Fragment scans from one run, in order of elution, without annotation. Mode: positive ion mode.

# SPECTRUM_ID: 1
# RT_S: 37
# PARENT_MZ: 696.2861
ProductMz	int
276.0753	16
294.0855	5
459.1656	8
477.1757	100
478.1785	20
END

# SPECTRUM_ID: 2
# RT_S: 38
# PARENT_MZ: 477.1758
ProductMz	int
146.0125	7
164.0227	4
218.0704	7
236.0800	11
258.0656	20
276.0753	100
277.0793	11
294.0857	35
459.1636	9
477.1760	27
END

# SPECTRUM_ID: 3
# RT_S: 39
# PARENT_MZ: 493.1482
ProductMz	int
202.1074	59
226.0153	20
234.0430	28
244.0262	35
256.0271	15
274.0364	100
275.0411	16
292.0471	74
345.0740	19
457.1259	13
END

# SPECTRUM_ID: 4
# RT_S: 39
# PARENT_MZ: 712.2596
ProductMz	int
202.1069	14
274.0374	24
292.0478	19
345.0744	20
363.0851	16
457.1273	22
475.1369	36
492.1414	10
493.1475	100
494.1506	23
END

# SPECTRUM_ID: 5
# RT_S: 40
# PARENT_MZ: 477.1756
ProductMz	int
146.0128	5
218.0693	8
236.0802	13
258.0660	19
276.0750	100
277.0779	9
294.0853	32
459.1648	9
477.1755	25
END

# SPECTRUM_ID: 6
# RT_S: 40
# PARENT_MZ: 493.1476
ProductMz	int
202.1076	52
226.0162	20
234.0416	25
244.0260	29
256.0253	14
274.0363	100
275.0402	14
292.0475	69
345.0728	19
457.1282	13
END

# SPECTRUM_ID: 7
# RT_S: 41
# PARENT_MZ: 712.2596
ProductMz	int
202.1071	15
274.0371	22
292.0471	19
345.0742	20
363.0857	18
457.1266	22
475.1367	37
492.1421	11
493.1478	100
494.1509	22
END

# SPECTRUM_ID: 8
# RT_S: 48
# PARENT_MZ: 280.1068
ProductMz	int
95.0502	48
159.0487	48
161.0481	32
168.0549	74
169.0167	31
179.0595	47
187.0278	75
205.0387	100
215.0742	25
223.0466	50
END

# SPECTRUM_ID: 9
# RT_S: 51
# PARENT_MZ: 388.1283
ProductMz	int
127.9987	8
146.0106	20
164.0212	12
218.0698	23
236.0800	29
246.0633	10
258.0637	25
276.0754	100
277.0801	12
294.0855	27
END

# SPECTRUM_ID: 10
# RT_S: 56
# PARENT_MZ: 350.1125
ProductMz	int
146.0129	18
164.0234	12
182.0348	11
218.0676	15
220.1187	34
236.0802	26
258.0633	20
276.0751	100
277.0780	8
294.0861	28
END

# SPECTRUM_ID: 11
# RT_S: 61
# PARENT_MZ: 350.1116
ProductMz	int
127.9998	11
146.0135	12
164.0235	22
192.0177	10
218.0715	20
236.0808	21
246.0627	12
258.0681	19
276.0742	100
294.0879	30
END

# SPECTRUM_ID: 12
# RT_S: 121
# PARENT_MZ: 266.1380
ProductMz	int
131.0027	8
149.0105	9
150.0853	5
151.0985	8
194.1179	8
222.1148	10
237.1007	15
266.1378	100
END

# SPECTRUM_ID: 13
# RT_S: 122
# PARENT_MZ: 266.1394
ProductMz	int
131.0015	6
149.0116	7
150.0926	5
151.0953	5
178.0878	6
194.1208	13
222.1065	7
237.1014	20
266.1386	100
END

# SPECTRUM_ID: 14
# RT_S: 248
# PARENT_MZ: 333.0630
ProductMz	int
137.0585	15
333.0622	100
END

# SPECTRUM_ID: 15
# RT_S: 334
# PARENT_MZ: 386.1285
ProductMz	int
106.0634	12
108.0451	10
125.0593	7
156.0133	10
215.0930	14
229.1085	100
230.1146	45
231.1242	40
232.1279	6
386.1260	54
END

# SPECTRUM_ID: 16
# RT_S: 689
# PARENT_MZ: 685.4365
ProductMz	int
685.3051	4
685.4370	100
END

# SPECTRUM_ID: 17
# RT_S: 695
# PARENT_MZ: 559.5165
ProductMz	int
158.9618	3
559.5161	100
END

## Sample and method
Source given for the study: food metagenome
MS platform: maXis
Preparation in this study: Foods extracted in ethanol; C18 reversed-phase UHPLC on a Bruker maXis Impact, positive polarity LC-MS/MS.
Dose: 10x dilution
Extract: ethanol
Material: food
Method: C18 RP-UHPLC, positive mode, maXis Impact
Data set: FOOD Project - Plate 1
